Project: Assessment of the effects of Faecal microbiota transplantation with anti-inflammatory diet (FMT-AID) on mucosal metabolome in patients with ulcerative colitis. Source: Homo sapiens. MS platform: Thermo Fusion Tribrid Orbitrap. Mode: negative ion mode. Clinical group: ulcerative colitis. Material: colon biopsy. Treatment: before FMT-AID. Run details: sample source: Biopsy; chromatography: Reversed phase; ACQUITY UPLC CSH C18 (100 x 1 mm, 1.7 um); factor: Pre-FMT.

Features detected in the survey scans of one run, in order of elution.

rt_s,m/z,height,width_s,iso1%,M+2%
157,269.0590,1.6e4,12,-,-
157,260.0454,1.6e4,28,-,-
157,140.0352,1.6e4,403,-,-
157,451.1208,1.5e4,50,-,-
157,289.0137,1.3e4,16,-,-
157,373.0203,1.2e4,14,-,-
157,455.9724,1.2e4,25,-,-
157,243.0206,1.2e4,16,-,-
157,349.0890,1.0e4,16,-,-
157,437.9674,9.6e3,16,-,-
157,526.1542,8.7e3,12,-,-
157,396.1050,7.9e3,9,-,-
159,418.0925,4.5e4,12,-,-
159,406.1046,4.3e4,25,-,-
159,276.0176,2.9e4,27,-,-
159,278.0182,2.5e4,30,-,-
159,284.0257,2.2e4,28,-,-
159,360.0991,2.1e4,11,-,-
159,363.1074,1.5e4,25,-,-
159,189.0212,1.1e4,80,-,-
159,318.9997,1.1e4,36,-,-
159,317.0210,8.5e3,18,-,-
161,275.0101,7.0e4,36,-,-
161,321.0154,6.3e4,28,12,-
161,219.0776,2.2e4,12,-,-
161,389.0029,2.2e4,12,-,-
161,370.9978,1.7e4,14,-,-
161,231.0201,1.5e4,27,-,-
161,342.9972,1.3e4,18,-,-
161,474.0918,1.2e4,11,-,-
161,280.0137,9.8e3,30,-,-
161,167.0349,8.5e3,25,-,-
161,172.0615,6.9e3,14,-,-
162,166.0145,1.2e5,119,8,-
162,178.0370,8.4e3,9,-,-
162,90.7728,7.6e3,16,-,-
162,438.9853,7.4e3,9,-,-
162,196.0476,7.4e3,11,-,-
164,226.9276,1.7e4,112,-,-
164,234.0021,1.2e4,83,-,-
164,164.8954,8.3e3,78,-,-
164,248.0777,7.2e3,51,-,-
166,88.9879,8.7e4,110,-,-
166,164.9570,6.2e4,112,-,-
166,91.0129,4.8e4,14,-,-
166,146.9232,2.1e4,14,-,-
166,237.0916,2.1e4,16,-,-
166,89.0334,1.7e4,115,-,-
166,76.0119,1.6e4,119,-,-
166,75.0156,7.4e3,51,-,-
168,142.9248,7.3e3,9,-,-
169,157.9008,2.9e4,92,-,-
169,303.9812,1.4e4,20,-,-
169,142.9137,1.2e4,62,-,-
169,251.9383,9.6e3,51,-,-
169,336.0599,8.7e3,16,-,-
169,196.9411,8.3e3,51,-,-
169,166.0178,7.2e3,16,-,-
171,72.9929,5.1e4,121,-,-
171,91.0014,2.6e4,12,-,-
171,239.0675,1.8e4,14,-,-
171,281.9502,1.3e4,14,-,-
171,465.0189,1.2e4,23,-,-
171,309.9981,9.9e3,20,-,-
171,318.0611,8.5e3,37,-,-
171,320.8865,8.4e3,57,-,-
171,442.1041,8.2e3,14,-,-
173,303.0836,8.2e4,32,12,-
173,174.0230,7.1e4,23,-,-
173,198.9364,6.4e4,85,-,-
173,242.0106,5.6e4,23,-,-
173,283.9028,3.7e4,89,-,-
173,350.0720,3.6e4,28,-,-
173,328.0901,2.5e4,27,-,-
173,133.0505,2.2e4,51,-,-
173,130.0331,1.5e4,23,-,-
173,248.9189,1.3e4,73,-,-
173,535.1546,1.1e4,16,-,-
173,372.2255,9.2e3,37,-,-
173,211.0976,8.3e3,98,-,-
173,479.9838,8.2e3,12,-,-
173,412.0426,7.8e3,14,-,-
173,169.0870,7.5e3,14,-,-
173,235.9446,7.1e3,11,-,-
173,418.0594,7.0e3,18,-,-
175,309.0222,8.2e4,76,-,-
175,268.0711,2.4e4,25,-,-
175,365.0505,2.1e4,39,-,-
175,285.0730,1.4e4,34,-,-
175,371.1210,1.2e4,9,-,-
175,267.0814,1.0e4,9,-,-
175,203.9364,8.9e3,50,-,-
175,387.0230,8.8e3,18,-,-
175,100.0038,8.7e3,112,-,-
175,461.9786,7.6e3,14,-,-
175,199.0976,7.1e3,51,-,-
177,171.0274,9.6e4,16,-,-
177,330.0694,3.4e4,27,-,-
177,232.9981,3.3e4,16,-,-
177,98.9557,2.6e4,137,-,-
